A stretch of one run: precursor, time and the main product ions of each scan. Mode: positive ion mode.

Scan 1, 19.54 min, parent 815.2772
x: [109.8784, 163.9277, 202.7840, 220.7697, 324.6905, 355.9702, 658.7879, 727.6691, 753.4124, 767.2595, 796.5711, 797.5644]
RelativeIntensity: [0.272, 0.251, 0.213, 0.270, 0.222, 0.239, 0.293, 0.254, 0.275, 0.240, 1.000, 0.530]

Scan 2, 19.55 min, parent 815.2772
x: [387.2742, 543.3702, 592.4361, 594.4085, 671.6241, 699.2744, 711.4641, 730.3961, 733.5818, 755.8143, 764.3480, 796.5883, 797.4883, 798.9534]
RelativeIntensity: [0.081, 0.059, 0.047, 0.084, 0.064, 0.067, 0.054, 0.131, 0.064, 0.090, 0.043, 1.000, 0.919, 0.046]

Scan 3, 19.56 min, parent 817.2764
x: [475.0575, 489.1345, 535.0392, 609.0566, 623.0938, 697.0563, 711.0153, 727.1436, 729.0473, 784.9913, 798.4801, 799.1834, 800.6383, 801.3738]
RelativeIntensity: [0.047, 0.092, 0.071, 0.068, 0.244, 0.197, 1.000, 0.408, 0.116, 0.310, 0.049, 0.414, 0.124, 0.085]

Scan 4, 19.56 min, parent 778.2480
x: [266.9985, 268.9954, 281.0504, 283.0477, 287.0077, 341.0171, 342.0181, 343.0153, 355.0692, 356.0703, 357.0674, 358.0680, 359.0636, 361.0256]
RelativeIntensity: [0.174, 0.227, 0.226, 0.328, 0.185, 0.169, 0.174, 0.355, 0.435, 0.364, 1.000, 0.355, 0.286, 0.169]

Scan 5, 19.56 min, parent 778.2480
x: [298.9846, 354.9900, 355.9644, 356.9792, 370.9985, 372.0091, 372.9971, 374.0157, 375.0649, 431.0311, 432.9910, 447.0297, 448.0330, 449.0628]
RelativeIntensity: [0.220, 0.236, 0.256, 0.503, 0.337, 0.409, 1.000, 0.423, 0.337, 0.509, 0.264, 0.794, 0.444, 0.463]

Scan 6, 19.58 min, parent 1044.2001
x: [333.3604, 830.9249, 905.0527, 918.1562, 921.1464, 924.5537, 958.9932, 984.6603, 985.8976, 993.0846, 995.1260, 1009.0284, 1025.9279, 1026.8270]
RelativeIntensity: [0.034, 0.047, 0.088, 0.030, 0.036, 0.038, 0.053, 0.055, 0.056, 1.000, 0.040, 0.810, 0.145, 0.132]

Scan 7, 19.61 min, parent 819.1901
x: [221.1560, 550.0011, 550.9903, 611.0478, 624.1877, 624.9893, 699.1526, 712.1412, 713.1119, 727.1754, 728.9479, 787.1749, 800.5097, 801.2421]
RelativeIntensity: [0.050, 0.056, 0.054, 0.072, 0.055, 0.249, 0.357, 0.238, 1.000, 0.059, 0.597, 0.355, 0.072, 0.322]

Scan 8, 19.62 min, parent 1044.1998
x: [691.8243, 793.6743, 833.1188, 906.8327, 930.1373, 961.2617, 995.0511, 1002.9648, 1010.4950, 1011.1821, 1012.0341, 1013.1370, 1027.5522, 1028.5195]
RelativeIntensity: [0.035, 0.045, 0.038, 0.177, 0.074, 0.135, 1.000, 0.102, 0.565, 0.976, 0.045, 0.096, 0.089, 0.194]

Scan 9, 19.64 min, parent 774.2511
x: [149.0447, 207.0324, 221.0835, 223.0634, 225.0425, 266.9988, 281.0507, 285.0095, 299.0613, 341.0173, 355.0693, 359.0280, 371.1011, 429.0883]
RelativeIntensity: [0.072, 0.041, 0.035, 0.146, 0.062, 0.195, 0.303, 0.194, 0.147, 0.360, 1.000, 0.188, 0.056, 0.099]

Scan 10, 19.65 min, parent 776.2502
x: [223.0639, 266.9982, 281.0509, 283.0470, 285.0093, 299.0616, 341.0159, 342.0187, 343.0146, 355.0696, 356.0699, 357.0680, 359.0291, 361.0281]
RelativeIntensity: [0.276, 0.275, 0.430, 0.204, 0.275, 0.155, 0.336, 0.250, 0.336, 1.000, 0.612, 0.901, 0.228, 0.152]

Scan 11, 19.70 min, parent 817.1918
x: [221.0385, 355.0416, 534.9583, 548.9828, 608.9543, 622.9011, 696.8774, 710.0867, 710.9808, 727.0494, 784.9893, 798.2040, 799.1028, 801.0281]
RelativeIntensity: [0.078, 0.046, 0.046, 0.078, 0.125, 0.333, 0.278, 0.064, 1.000, 0.397, 0.316, 0.085, 0.301, 0.050]

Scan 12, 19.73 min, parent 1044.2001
x: [534.8766, 682.9607, 802.9401, 816.9722, 891.0111, 904.9430, 920.8437, 978.9776, 983.7003, 992.9894, 995.0779, 1008.8568, 1011.1212, 1025.7137]
RelativeIntensity: [0.028, 0.048, 0.025, 0.066, 0.199, 0.175, 0.041, 0.204, 0.040, 0.520, 0.046, 1.000, 0.057, 0.064]

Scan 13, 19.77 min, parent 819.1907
x: [611.0966, 625.0117, 699.1479, 700.3687, 712.2787, 713.1519, 728.9363, 731.0385, 733.9322, 761.1893, 787.2277, 800.4485, 801.3823, 803.3145]
RelativeIntensity: [0.070, 0.143, 0.241, 0.064, 0.207, 1.000, 0.439, 0.065, 0.072, 0.072, 0.219, 0.080, 0.193, 0.079]

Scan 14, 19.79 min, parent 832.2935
x: [280.9907, 341.0305, 354.9891, 371.1278, 429.0956, 445.0717, 501.8843, 503.0361, 519.0369, 724.9984, 740.6039, 741.2302, 773.5803, 814.6542]
RelativeIntensity: [0.395, 0.135, 0.177, 0.091, 0.417, 0.099, 0.041, 1.000, 0.100, 0.041, 0.226, 0.323, 0.041, 0.037]

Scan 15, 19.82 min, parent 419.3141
x: [71.0460, 85.0545, 127.0125, 148.9221, 167.0022, 272.9061, 275.0175, 293.0972]
RelativeIntensity: [0.093, 0.236, 0.664, 0.435, 0.023, 0.023, 1.000, 0.354]

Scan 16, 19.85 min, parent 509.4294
x: [154.0191, 356.2395, 357.2324, 478.3590, 479.4915, 491.2971]
RelativeIntensity: [0.242, 1.000, 0.057, 0.249, 0.028, 0.046]

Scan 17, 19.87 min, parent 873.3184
x: [536.5226, 541.1545, 757.7903, 787.5317, 788.3854, 811.7940, 813.3686, 815.8103, 829.4943, 830.3884, 837.5595, 854.7962, 855.5977, 856.6447]
RelativeIntensity: [0.374, 0.457, 0.758, 0.924, 0.524, 0.398, 0.556, 0.349, 0.467, 0.406, 0.347, 0.518, 0.574, 1.000]

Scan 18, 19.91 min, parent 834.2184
x: [149.0449, 184.0733, 223.0634, 225.0422, 266.9982, 281.0506, 285.0089, 299.0612, 341.0172, 355.0691, 359.0275, 400.9839, 415.0354, 657.8999]
RelativeIntensity: [0.139, 0.153, 0.399, 0.155, 0.240, 0.579, 0.218, 0.251, 0.239, 1.000, 0.125, 0.139, 0.129, 0.090]

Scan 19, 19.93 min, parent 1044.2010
x: [622.5054, 809.4668, 830.8823, 905.0137, 906.1286, 937.0177, 991.5720, 992.9397, 1007.7194, 1008.9058, 1011.1123, 1013.7311, 1025.7581, 1026.4780]
RelativeIntensity: [0.109, 0.119, 0.389, 0.266, 0.122, 0.338, 0.065, 1.000, 0.166, 0.875, 0.170, 0.066, 0.312, 0.314]

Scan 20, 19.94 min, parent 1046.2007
x: [807.4501, 832.9921, 848.8269, 905.8310, 907.0704, 920.8827, 923.0240, 939.0733, 961.6188, 969.7672, 994.9838, 1010.4943, 1011.1396, 1027.8989]
RelativeIntensity: [0.068, 0.330, 0.084, 0.065, 0.223, 0.102, 0.140, 0.484, 0.080, 0.093, 1.000, 0.325, 0.560, 0.083]

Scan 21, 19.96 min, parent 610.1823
x: [147.0656, 149.0448, 221.0843, 239.0950, 266.9989, 281.0511, 285.0096, 299.0614, 326.9655, 355.0695, 400.9843, 415.0365, 418.9949, 489.0555]
RelativeIntensity: [0.066, 0.130, 0.333, 0.070, 0.144, 0.223, 0.166, 0.108, 0.033, 1.000, 0.160, 0.109, 0.034, 0.028]

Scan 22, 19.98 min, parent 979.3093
x: [221.0107, 629.5804, 757.0114, 847.5626, 863.5714, 890.9481, 893.9186, 894.5806, 921.6724, 941.6378, 942.6841, 943.6867, 961.0714, 962.2885]
RelativeIntensity: [0.225, 0.394, 0.194, 0.188, 0.297, 0.479, 0.336, 0.237, 0.247, 1.000, 0.463, 0.584, 0.390, 0.218]

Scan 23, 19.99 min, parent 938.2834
x: [149.0452, 207.0311, 221.0835, 223.0632, 225.0423, 237.0790, 266.9990, 281.0506, 285.0099, 299.0613, 341.0172, 355.0691, 359.0290, 429.0870]
RelativeIntensity: [0.139, 0.053, 0.072, 0.112, 0.078, 0.652, 0.202, 0.274, 0.239, 0.155, 0.460, 1.000, 0.229, 0.114]

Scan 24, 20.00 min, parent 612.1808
x: [149.0452, 221.0848, 222.0854, 223.0813, 266.9995, 281.0518, 282.0522, 285.0101, 286.0103, 355.0706, 356.0709, 357.0680, 401.9856, 402.9830]
RelativeIntensity: [0.410, 0.700, 0.311, 0.209, 0.298, 0.387, 0.256, 0.349, 0.210, 0.941, 1.000, 0.991, 0.215, 0.252]

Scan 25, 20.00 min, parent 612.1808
x: [267.2818, 268.2602, 281.3269, 282.2668, 283.2914, 355.3654, 356.1073, 356.8809, 371.0433, 372.0671, 373.0225, 415.9735, 577.9941, 579.0226]
RelativeIntensity: [0.044, 0.027, 0.073, 0.053, 0.042, 0.991, 1.000, 0.743, 0.050, 0.058, 0.042, 0.023, 0.061, 0.055]

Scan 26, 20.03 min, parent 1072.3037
x: [281.1043, 341.0713, 355.1774, 356.1505, 371.1237, 429.1245, 430.1516, 445.2177, 446.2170, 503.1608, 504.1933, 578.0688, 1037.1431, 1038.1530]
RelativeIntensity: [0.262, 0.151, 1.000, 0.259, 0.235, 0.389, 0.250, 0.146, 0.185, 0.170, 0.257, 0.109, 0.159, 0.790]

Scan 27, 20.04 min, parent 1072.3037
x: [266.9579, 281.0492, 341.0984, 355.0752, 359.0307, 371.1079, 429.0409, 445.1655, 503.0770, 519.1155, 577.1306, 1035.4222, 1036.6069, 1037.3097]
RelativeIntensity: [0.093, 0.263, 0.198, 1.000, 0.061, 0.156, 0.563, 0.177, 0.505, 0.063, 0.081, 0.059, 0.293, 0.678]

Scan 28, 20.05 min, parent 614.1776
x: [149.0446, 221.0841, 222.0848, 223.0806, 268.9955, 283.0481, 287.0064, 355.0691, 356.0701, 357.0674, 358.0676, 359.0652, 402.9819, 404.9801]
RelativeIntensity: [0.164, 0.250, 0.142, 0.266, 0.127, 0.210, 0.146, 0.217, 0.302, 1.000, 0.509, 0.543, 0.124, 0.142]

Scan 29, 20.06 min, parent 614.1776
x: [221.0840, 222.0531, 223.0616, 282.0304, 283.0826, 355.0820, 356.0956, 357.0949, 358.0922, 359.0782, 373.1811, 375.0482, 581.0739, 597.0677]
RelativeIntensity: [0.039, 0.032, 0.039, 0.028, 0.058, 0.199, 0.304, 1.000, 0.522, 0.636, 0.055, 0.040, 0.110, 0.040]

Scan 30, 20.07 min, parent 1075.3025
x: [264.9042, 281.0555, 343.0303, 355.0792, 356.0233, 357.0790, 429.0868, 430.0250, 431.1156, 504.2015, 504.9832, 506.0504, 1039.1908, 1040.0577]
RelativeIntensity: [0.152, 0.229, 0.136, 0.511, 0.277, 0.387, 0.192, 0.309, 0.226, 0.135, 0.195, 0.159, 0.141, 1.000]

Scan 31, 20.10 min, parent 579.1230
x: [220.9842, 222.0342, 223.0871, 283.0354, 344.0281, 355.0541, 356.1852, 357.0864, 415.2104, 416.0184, 417.0481, 489.1691, 491.1008, 519.4478]
RelativeIntensity: [0.334, 0.479, 0.884, 0.599, 0.132, 0.424, 0.358, 1.000, 0.206, 0.141, 0.762, 0.260, 0.821, 0.256]

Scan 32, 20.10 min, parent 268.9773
x: [146.8891, 252.9642]
RelativeIntensity: [0.228, 1.000]

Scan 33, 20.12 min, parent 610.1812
x: [147.0655, 149.0447, 221.0842, 239.0949, 266.9987, 281.0510, 285.0095, 299.0613, 326.9652, 344.9763, 355.0694, 400.9841, 415.0363, 418.9948]
RelativeIntensity: [0.066, 0.121, 0.316, 0.073, 0.146, 0.227, 0.157, 0.107, 0.032, 0.028, 1.000, 0.161, 0.097, 0.034]

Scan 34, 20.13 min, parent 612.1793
x: [149.0446, 221.0840, 222.0846, 223.0806, 266.9987, 281.0508, 283.0482, 285.0093, 287.0063, 355.0692, 356.0701, 357.0672, 402.9819, 417.0342]
RelativeIntensity: [0.185, 0.372, 0.110, 0.127, 0.125, 0.214, 0.157, 0.142, 0.103, 0.630, 0.420, 1.000, 0.186, 0.135]

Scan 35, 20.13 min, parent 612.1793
x: [221.0690, 266.9953, 281.0755, 282.1734, 283.0821, 355.0936, 356.1010, 357.1046, 371.0956, 372.1006, 373.1320, 579.0922, 595.2161]
RelativeIntensity: [0.051, 0.020, 0.038, 0.023, 0.043, 0.578, 0.404, 1.000, 0.032, 0.029, 0.046, 0.073, 0.025]

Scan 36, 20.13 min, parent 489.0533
x: [113.9967, 147.0652, 149.0447, 400.9839, 418.9939]
RelativeIntensity: [0.021, 0.076, 0.132, 1.000, 0.211]

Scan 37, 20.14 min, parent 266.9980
x: [250.9680, 251.9753, 266.9990]
RelativeIntensity: [0.016, 0.005, 1.000]

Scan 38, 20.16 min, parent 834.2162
x: [623.0535, 697.0062, 711.0629, 727.1159, 785.0032, 798.4946, 799.1740, 801.1404, 815.4810, 817.0317]
RelativeIntensity: [0.030, 0.029, 0.116, 0.144, 0.066, 0.034, 0.165, 0.035, 0.047, 1.000]

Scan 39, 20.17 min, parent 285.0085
x: [151.1051, 154.0659, 182.9890, 202.9481, 207.0687, 242.7552, 250.0442, 253.2704, 265.2003, 267.1535, 268.9232]
RelativeIntensity: [0.085, 0.077, 0.075, 0.051, 0.037, 0.026, 0.059, 0.039, 0.081, 0.103, 1.000]

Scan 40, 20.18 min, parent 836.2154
x: [510.6876, 625.1653, 699.0569, 710.7874, 713.0065, 728.0487, 729.0518, 787.0843, 800.9697, 803.0967, 818.1552, 819.0432, 820.2896]
RelativeIntensity: [0.021, 0.028, 0.022, 0.026, 0.191, 0.051, 0.188, 0.027, 0.249, 0.038, 0.173, 1.000, 0.021]

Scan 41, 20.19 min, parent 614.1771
x: [149.0446, 221.0840, 222.0852, 223.0803, 268.9953, 283.0478, 287.0064, 355.0693, 356.0700, 357.0671, 358.0674, 359.0652, 402.9813, 404.9799]
RelativeIntensity: [0.168, 0.230, 0.122, 0.222, 0.131, 0.189, 0.152, 0.214, 0.231, 1.000, 0.463, 0.562, 0.103, 0.141]

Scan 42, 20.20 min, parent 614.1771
x: [221.0875, 222.1283, 223.0752, 283.0937, 355.1008, 356.1046, 357.0860, 358.0718, 359.1097, 373.1784, 374.1526, 375.1202, 581.0583, 597.1339]
RelativeIntensity: [0.041, 0.028, 0.042, 0.066, 0.185, 0.242, 1.000, 0.459, 0.690, 0.047, 0.036, 0.042, 0.104, 0.034]

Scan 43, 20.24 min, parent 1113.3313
x: [557.9042, 817.0392, 995.3767, 997.1757, 1025.1230, 1052.9602, 1055.3873, 1068.7590, 1070.3561, 1072.6046, 1075.0857, 1094.8033, 1095.6705, 1096.3555]
RelativeIntensity: [0.365, 0.269, 0.319, 0.758, 0.375, 0.479, 1.000, 0.373, 0.954, 0.269, 0.242, 0.863, 0.778, 0.370]

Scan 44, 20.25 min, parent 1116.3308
x: [450.7299, 536.0092, 804.7063, 857.1777, 994.7645, 1028.0985, 1030.7039, 1031.6323, 1050.4391, 1072.2720, 1078.2711, 1080.4485, 1098.4929, 1107.8706]
RelativeIntensity: [0.531, 0.394, 0.286, 0.228, 0.371, 0.547, 0.281, 0.273, 0.213, 0.270, 0.194, 0.524, 1.000, 0.333]

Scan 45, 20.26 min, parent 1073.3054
x: [266.9933, 281.0055, 340.9891, 342.9768, 355.0585, 356.0126, 371.0561, 372.2097, 428.9987, 447.0410, 503.1087, 504.0612, 1038.5287, 1039.1847]
RelativeIntensity: [0.248, 0.396, 0.249, 0.162, 0.603, 0.426, 0.203, 0.179, 0.508, 0.166, 0.206, 0.264, 0.199, 1.000]

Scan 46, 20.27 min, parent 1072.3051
x: [281.0603, 341.0580, 355.0586, 370.3190, 371.0827, 429.0220, 503.0962, 577.1199, 986.9617, 989.5573, 1014.5429, 1028.5228, 1035.5067, 1037.0176]
RelativeIntensity: [0.201, 0.416, 1.000, 0.214, 0.179, 0.679, 0.720, 0.203, 0.507, 0.170, 0.190, 0.168, 0.192, 0.837]

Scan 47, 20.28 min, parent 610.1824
x: [147.0655, 149.0448, 221.0842, 239.0949, 266.9988, 281.0510, 285.0095, 299.0615, 326.9659, 344.9762, 355.0695, 400.9839, 415.0363, 418.9951]
RelativeIntensity: [0.070, 0.127, 0.338, 0.079, 0.139, 0.218, 0.156, 0.108, 0.032, 0.032, 1.000, 0.158, 0.099, 0.037]

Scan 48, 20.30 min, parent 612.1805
x: [149.0446, 221.0841, 223.0806, 266.9990, 268.9955, 281.0509, 283.0479, 285.0092, 287.0067, 355.0693, 356.0701, 357.0670, 402.9823, 417.0326]
RelativeIntensity: [0.208, 0.361, 0.155, 0.135, 0.104, 0.211, 0.164, 0.142, 0.118, 0.630, 0.351, 1.000, 0.216, 0.119]

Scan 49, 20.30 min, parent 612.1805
x: [221.0906, 281.0856, 282.2434, 283.0463, 355.0545, 356.0728, 357.0529, 373.1292, 417.0439, 579.0717, 595.1091]
RelativeIntensity: [0.045, 0.041, 0.021, 0.043, 0.543, 0.346, 1.000, 0.060, 0.025, 0.083, 0.037]

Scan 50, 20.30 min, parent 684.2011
x: [147.0655, 149.0446, 207.0316, 221.0839, 225.0425, 239.0945, 281.0508, 285.0097, 341.0173, 355.0696, 359.0283, 400.9839, 418.9939, 475.0029]
RelativeIntensity: [0.412, 0.860, 0.164, 1.000, 0.238, 0.188, 0.252, 0.122, 0.417, 0.313, 0.183, 0.771, 0.142, 0.454]

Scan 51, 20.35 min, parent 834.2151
x: [267.0856, 281.0111, 341.0830, 355.0463, 371.1146, 429.0493, 445.0304, 519.1255, 697.0967, 774.4992, 784.9705, 799.0468, 801.1359, 817.0670]
RelativeIntensity: [0.093, 0.129, 0.135, 0.514, 0.352, 0.300, 0.345, 0.117, 0.107, 0.182, 0.284, 0.513, 0.214, 1.000]

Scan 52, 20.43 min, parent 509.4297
x: [123.0825, 154.0487, 338.3474, 356.2385, 357.2097, 427.1392, 438.3911, 449.1214, 478.4378, 491.5617]
RelativeIntensity: [0.038, 0.362, 0.033, 1.000, 0.054, 0.020, 0.020, 0.027, 0.271, 0.045]

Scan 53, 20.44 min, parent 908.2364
x: [147.0647, 149.0447, 207.0319, 223.0637, 225.0424, 266.9981, 281.0505, 283.2614, 285.0092, 299.0613, 341.0172, 355.0690, 359.0279, 429.0880]
RelativeIntensity: [0.063, 0.099, 0.064, 0.266, 0.141, 0.219, 0.508, 0.054, 0.256, 0.230, 0.455, 1.000, 0.192, 0.091]

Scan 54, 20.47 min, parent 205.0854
x: [104.0572, 105.0536, 123.0611, 135.0954, 148.9313, 159.1037, 160.8477, 162.9753, 163.9404, 181.9417]
RelativeIntensity: [0.191, 0.205, 0.044, 0.027, 1.000, 0.027, 0.045, 0.054, 0.457, 0.026]

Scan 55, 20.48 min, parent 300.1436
x: [80.1040, 106.0254, 108.1417, 131.0221, 169.1735, 199.1785, 200.1961, 232.1013, 240.9526, 242.8624, 244.1192, 271.3176, 282.1833, 283.2234]
RelativeIntensity: [0.160, 0.177, 0.286, 0.108, 0.132, 0.161, 0.414, 0.105, 0.178, 0.117, 0.069, 0.146, 0.418, 1.000]

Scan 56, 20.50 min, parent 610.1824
x: [147.0656, 149.0447, 221.0841, 239.0948, 266.9987, 281.0509, 285.0094, 299.0612, 326.9654, 344.9767, 355.0693, 400.9840, 415.0361, 418.9946]
RelativeIntensity: [0.062, 0.125, 0.321, 0.070, 0.151, 0.223, 0.161, 0.111, 0.031, 0.027, 1.000, 0.151, 0.105, 0.033]

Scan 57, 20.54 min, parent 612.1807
x: [149.0446, 221.0840, 223.0804, 266.9987, 268.9951, 281.0508, 283.0479, 285.0092, 287.0065, 355.0692, 356.0702, 357.0672, 402.9818, 417.0337]
RelativeIntensity: [0.201, 0.344, 0.146, 0.118, 0.106, 0.186, 0.152, 0.141, 0.117, 0.616, 0.379, 1.000, 0.205, 0.120]

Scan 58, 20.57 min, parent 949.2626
x: [755.6905, 757.3118, 770.9302, 805.5834, 806.6837, 843.9166, 845.0128, 863.3896, 888.4840, 889.5956, 890.8859, 911.3054, 931.1296, 932.8900]
RelativeIntensity: [0.055, 0.055, 0.105, 0.048, 0.075, 0.067, 0.410, 0.062, 0.086, 0.057, 0.057, 0.078, 0.245, 1.000]

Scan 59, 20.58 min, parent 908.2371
x: [147.0653, 149.0447, 207.0320, 223.0634, 225.0426, 266.9986, 281.0507, 285.0092, 299.0610, 341.0172, 355.0692, 359.0278, 371.1003, 429.0885]
RelativeIntensity: [0.037, 0.072, 0.061, 0.205, 0.090, 0.205, 0.412, 0.238, 0.192, 0.396, 1.000, 0.193, 0.052, 0.113]

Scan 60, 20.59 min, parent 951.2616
x: [342.0828, 621.5239, 635.6415, 759.0631, 832.3693, 846.8752, 864.1159, 865.6984, 874.1217, 892.0123, 893.0688, 916.3572, 933.8595, 934.9608]
RelativeIntensity: [0.133, 0.085, 0.090, 0.076, 0.089, 0.068, 0.060, 0.319, 0.066, 0.066, 0.130, 0.142, 0.153, 1.000]

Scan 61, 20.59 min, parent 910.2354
x: [223.0635, 266.9986, 281.0508, 282.0511, 283.0480, 285.0090, 299.0609, 341.0168, 342.0175, 343.0150, 355.0692, 356.0697, 357.0668, 359.0284]
RelativeIntensity: [0.274, 0.226, 0.467, 0.178, 0.164, 0.271, 0.210, 0.395, 0.192, 0.202, 1.000, 0.430, 0.515, 0.208]

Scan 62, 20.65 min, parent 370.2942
x: [123.0231, 149.1876, 154.1169, 199.0987, 217.1461, 233.2545, 243.2292, 259.2939, 284.7681, 313.0003, 325.8553, 339.3808, 352.3445, 353.2397]
RelativeIntensity: [1.000, 0.033, 0.396, 0.237, 0.122, 0.044, 0.035, 0.027, 0.027, 0.037, 0.027, 0.089, 0.038, 0.036]

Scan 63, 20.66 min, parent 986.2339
x: [341.0655, 415.1036, 657.5806, 789.2814, 811.2664, 845.5857, 849.3773, 868.4456, 879.8423, 901.0603, 917.5568, 943.3373, 950.4207, 967.9173]
RelativeIntensity: [0.258, 0.210, 0.241, 0.215, 0.387, 0.228, 0.484, 0.324, 0.675, 1.000, 0.520, 0.258, 0.496, 0.592]

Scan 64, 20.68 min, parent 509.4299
x: [123.0272, 154.0426, 356.2383, 357.2318, 449.1740, 478.3269, 479.3722, 491.3130, 492.2452]
RelativeIntensity: [0.023, 0.240, 1.000, 0.044, 0.047, 0.285, 0.021, 0.032, 0.023]

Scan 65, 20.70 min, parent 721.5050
x: [304.0646, 402.9482, 422.7798, 553.2751, 554.4561, 578.6262, 606.1906, 636.5843, 649.4948, 661.5764, 683.9180, 691.6777, 703.3795, 706.9170]
RelativeIntensity: [0.191, 0.233, 0.363, 0.218, 0.762, 0.377, 0.256, 0.558, 0.198, 1.000, 0.213, 0.226, 0.210, 0.236]

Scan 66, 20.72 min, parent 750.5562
x: [155.0231, 218.2676, 278.8585, 495.2643, 539.1451, 551.3273, 588.6743, 607.3902, 663.4536, 687.3659]
RelativeIntensity: [0.021, 0.021, 0.020, 0.539, 0.020, 1.000, 0.023, 0.731, 0.185, 0.021]

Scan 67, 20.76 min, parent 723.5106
x: [607.2093, 608.3635, 663.5137, 664.4287, 665.2886, 705.3798, 706.5212]
RelativeIntensity: [0.056, 0.054, 0.495, 1.000, 0.024, 0.141, 0.047]

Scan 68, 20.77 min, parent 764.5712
x: [102.1275, 746.4195]
RelativeIntensity: [1.000, 0.025]

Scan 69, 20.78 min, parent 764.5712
x: [283.1841, 342.9796, 416.1091, 590.6718, 679.2030, 701.5587, 704.5952, 720.7892, 728.5587, 729.4752, 745.7367, 746.4368, 747.4294, 748.3517]
RelativeIntensity: [0.161, 0.148, 0.182, 0.126, 0.271, 0.153, 0.222, 0.121, 0.113, 0.128, 0.454, 1.000, 0.598, 0.163]

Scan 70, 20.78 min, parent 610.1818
x: [147.0655, 149.0447, 221.0841, 239.0947, 266.9987, 281.0509, 285.0094, 299.0612, 326.9655, 344.9760, 355.0693, 400.9839, 415.0359, 418.9947]
RelativeIntensity: [0.065, 0.126, 0.335, 0.074, 0.149, 0.229, 0.161, 0.112, 0.034, 0.027, 1.000, 0.167, 0.106, 0.040]

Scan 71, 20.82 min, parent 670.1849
x: [147.0653, 149.0446, 207.0319, 221.0840, 225.0425, 266.9985, 281.0507, 285.0093, 299.0609, 341.0172, 355.0691, 359.0277, 400.9838, 429.0879]
RelativeIntensity: [0.107, 0.194, 0.102, 0.377, 0.180, 0.108, 0.160, 0.114, 0.081, 1.000, 0.542, 0.491, 0.134, 0.307]

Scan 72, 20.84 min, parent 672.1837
x: [147.0655, 149.0446, 221.0841, 225.0427, 341.0174, 342.0181, 343.0154, 355.0692, 356.0702, 357.0671, 359.0280, 360.0280, 361.0258, 431.0863]
RelativeIntensity: [0.224, 0.357, 0.564, 0.287, 0.877, 0.510, 1.000, 0.443, 0.260, 0.577, 0.438, 0.257, 0.544, 0.399]

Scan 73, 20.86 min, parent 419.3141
x: [71.0985, 85.0597, 127.0314, 148.9378, 167.0431, 275.1270, 293.1303]
RelativeIntensity: [0.103, 0.325, 0.790, 0.521, 0.021, 1.000, 0.381]

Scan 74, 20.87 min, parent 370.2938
x: [95.0293, 98.0566, 123.0655, 154.0558, 176.2218, 199.0549, 203.2617, 217.0508, 259.2123, 273.3022, 313.1730, 328.3472, 339.3309, 353.2784]
RelativeIntensity: [0.065, 0.107, 1.000, 0.385, 0.045, 0.251, 0.048, 0.053, 0.043, 0.037, 0.034, 0.032, 0.069, 0.038]

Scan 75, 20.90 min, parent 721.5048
x: [227.2362, 387.2139, 545.1218, 546.7511, 584.9036, 603.0584, 632.4423, 636.4067, 637.0615, 667.6094, 685.4714, 702.5038, 703.4016, 704.3912]
RelativeIntensity: [0.427, 0.657, 0.491, 0.848, 0.367, 0.676, 0.575, 1.000, 0.865, 0.855, 0.600, 0.298, 0.808, 0.636]

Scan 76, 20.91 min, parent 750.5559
x: [256.9204, 353.7060, 495.2623, 551.3262, 607.3901, 628.8849, 663.4556, 740.2659]
RelativeIntensity: [0.055, 0.054, 0.562, 1.000, 0.698, 0.061, 0.110, 0.053]

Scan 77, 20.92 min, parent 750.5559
x: [607.3893, 663.3394, 692.4152, 732.5773]
RelativeIntensity: [0.103, 1.000, 0.023, 0.034]

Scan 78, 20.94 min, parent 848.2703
x: [147.0649, 149.0451, 207.0345, 223.0630, 225.0430, 266.9987, 281.0506, 285.0095, 299.0611, 341.0171, 355.0694, 359.0275, 371.0994, 429.0869]
RelativeIntensity: [0.056, 0.087, 0.040, 0.126, 0.056, 0.194, 0.381, 0.226, 0.148, 0.447, 1.000, 0.264, 0.057, 0.090]

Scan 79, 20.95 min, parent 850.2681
x: [223.0634, 266.9999, 281.0508, 282.0518, 285.0100, 299.0607, 341.0174, 342.0166, 343.0148, 355.0693, 356.0696, 357.0673, 359.0291, 361.0269]
RelativeIntensity: [0.186, 0.169, 0.350, 0.146, 0.319, 0.179, 0.326, 0.260, 0.261, 1.000, 0.580, 0.738, 0.286, 0.135]

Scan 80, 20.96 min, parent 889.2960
x: [526.2486, 756.2524, 769.4476, 773.2887, 783.8043, 814.7956, 824.8630, 828.9005, 829.6220, 831.2794, 851.4451, 853.0883, 870.7261, 871.6985]
RelativeIntensity: [0.346, 0.317, 0.397, 0.243, 0.184, 0.571, 0.161, 0.253, 0.219, 0.399, 0.390, 0.299, 1.000, 0.862]

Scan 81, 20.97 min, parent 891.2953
x: [327.0743, 596.0722, 668.9714, 742.6708, 802.9709, 803.9849, 806.6693, 816.7411, 832.4711, 833.4601, 847.0003, 855.4760, 856.2766, 872.6588]
RelativeIntensity: [0.259, 0.237, 1.000, 0.282, 0.667, 0.191, 0.449, 0.153, 0.276, 0.157, 0.194, 0.223, 0.280, 0.722]

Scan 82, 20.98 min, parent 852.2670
x: [266.9994, 268.9956, 281.0514, 285.0067, 286.0094, 341.0133, 342.0175, 343.0164, 355.0681, 356.0694, 357.0671, 358.0663, 359.0597, 361.0243]
RelativeIntensity: [0.295, 0.183, 0.215, 0.190, 0.209, 0.267, 0.208, 0.400, 0.532, 0.452, 1.000, 0.321, 0.214, 0.266]

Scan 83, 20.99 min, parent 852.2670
x: [343.0259, 355.1393, 356.1479, 357.1224, 358.0514, 371.1923, 372.1471, 373.0875, 374.1501, 431.0695, 446.2980, 447.1363, 448.1816, 449.1548]
RelativeIntensity: [0.273, 0.415, 0.351, 0.676, 0.287, 0.452, 0.457, 1.000, 0.501, 0.381, 0.285, 0.910, 0.317, 0.316]

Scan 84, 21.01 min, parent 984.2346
x: [102.9092, 105.0610, 131.1195, 208.9061, 269.2753, 307.8731, 323.3126, 551.3047, 591.2486, 594.9240, 656.4136, 747.5624, 835.5840, 962.2364]
RelativeIntensity: [0.654, 0.625, 0.653, 0.726, 0.663, 0.672, 0.736, 0.759, 0.646, 1.000, 0.677, 0.756, 0.686, 0.763]

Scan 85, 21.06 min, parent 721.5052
x: [184.0539, 284.2462, 449.2620, 465.3542, 605.9291, 636.3256, 661.4741, 662.4141, 663.3818, 686.4963, 701.9349, 703.9792, 705.1484, 706.8525]
RelativeIntensity: [1.000, 0.412, 0.122, 0.134, 0.131, 0.820, 0.555, 0.184, 0.483, 0.157, 0.137, 0.319, 0.123, 0.130]

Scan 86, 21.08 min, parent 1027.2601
x: [319.2052, 849.7086, 893.3471, 937.8656, 938.9673, 942.2285, 945.4772, 967.0579, 969.4276, 970.6071, 991.8245, 994.0571, 1008.7852, 1009.5010]
RelativeIntensity: [0.143, 0.103, 0.149, 0.151, 0.290, 0.076, 0.076, 0.120, 1.000, 0.153, 0.155, 0.069, 0.226, 0.140]

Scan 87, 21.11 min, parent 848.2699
x: [149.0442, 151.1463, 207.0341, 223.0625, 225.0433, 237.0798, 266.9981, 281.0506, 285.0097, 299.0595, 341.0167, 355.0690, 359.0289, 429.0869]
RelativeIntensity: [0.072, 0.044, 0.059, 0.087, 0.066, 0.049, 0.130, 0.241, 0.238, 0.087, 0.356, 1.000, 0.190, 0.114]

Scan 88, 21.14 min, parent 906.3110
x: [266.9920, 281.0256, 341.0370, 355.0446, 371.1552, 429.0224, 445.1750, 502.4857, 503.0969, 519.0372, 577.0157, 799.1102, 814.0426, 815.1235]
RelativeIntensity: [0.058, 0.162, 0.084, 1.000, 0.103, 0.194, 0.124, 0.032, 0.224, 0.041, 0.146, 0.023, 0.091, 0.472]

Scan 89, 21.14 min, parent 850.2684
x: [197.1259, 281.0497, 285.0106, 299.0655, 337.3643, 341.0187, 351.7825, 355.0697, 357.0656, 410.7820, 443.1447, 628.5072, 742.4996]
RelativeIntensity: [0.210, 0.452, 0.246, 0.355, 0.220, 0.343, 0.278, 1.000, 0.679, 0.243, 0.221, 0.252, 0.221]

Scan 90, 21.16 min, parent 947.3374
x: [830.5106, 842.8605, 844.1798, 861.5984, 862.7560, 886.6860, 888.0780, 889.3563, 890.3240, 911.5133, 917.4572, 929.0541, 929.8521, 930.7264]
RelativeIntensity: [0.290, 0.483, 0.334, 0.660, 0.635, 0.613, 0.932, 0.725, 0.311, 0.517, 0.344, 0.734, 1.000, 0.830]

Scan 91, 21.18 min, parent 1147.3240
x: [283.1287, 324.8908, 340.9489, 342.9930, 355.0935, 355.9783, 428.9664, 503.5396, 505.1476, 1101.6305, 1103.3696, 1110.6469, 1111.9504, 1113.1326]
RelativeIntensity: [0.187, 0.076, 0.072, 0.473, 0.477, 0.251, 0.267, 0.136, 0.175, 0.078, 0.073, 0.081, 0.130, 1.000]

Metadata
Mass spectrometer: LTQ Velos ETD
Run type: blank
Method: LC-MS/MS lipidomics positive mode
Project: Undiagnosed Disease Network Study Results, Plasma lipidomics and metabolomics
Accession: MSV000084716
